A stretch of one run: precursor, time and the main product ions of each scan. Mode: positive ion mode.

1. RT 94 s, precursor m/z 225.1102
strong (>30%): 225.1098
medium (5-30%): 71.0494 81.0700 83.0492 84.0808 85.0649 93.0699 95.0492 97.0284 97.0648 99.0440 101.0598 105.0700 107.0856 109.0650 111.0806 113.9639 119.0857 121.0648 121.1014 123.0806 124.0759 134.0966 140.1072 143.1069 149.0963 161.1071 161.1325 163.0754 167.1068 180.1021 181.1449 191.1069 207.1382 208.0967 210.0764

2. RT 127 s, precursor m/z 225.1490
strong (>30%): 81.0701 83.0492 84.0809 85.0649 86.0966 93.0699 95.0491 99.0441 105.0700 107.0856 109.0649 109.1013 111.0806 119.0858 121.1014 123.0806 125.0599 127.0755 135.0807 145.1014 149.0962 151.0756 161.0597 163.1117 167.0704 167.1067 179.0704 180.0659 180.1020 181.1226 191.1068 207.0655 207.1383 208.0968 208.1334 209.0811

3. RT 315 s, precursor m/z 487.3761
strong (>30%): 487.3753
medium (5-30%): 69.0702 95.0856
weak (<5%): 50.0436 76.9470 79.0544 83.0855 86.0912 91.9770 113.0596 130.0460 137.1332 140.1163 177.8542 183.1898 191.1072 225.8956 398.3177

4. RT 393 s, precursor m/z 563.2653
strong (>30%): 563.2652
medium (5-30%): 59.0496 89.0597 504.2550 516.9443
weak (<5%): 57.0703 68.9617 69.0701 70.0036 71.0858 73.0476 81.0702 85.8904 105.0700 177.1137 277.8453 287.9481 386.0789 434.1976 448.2116

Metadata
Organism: Homo sapiens
Instrument: Q Exactive
Study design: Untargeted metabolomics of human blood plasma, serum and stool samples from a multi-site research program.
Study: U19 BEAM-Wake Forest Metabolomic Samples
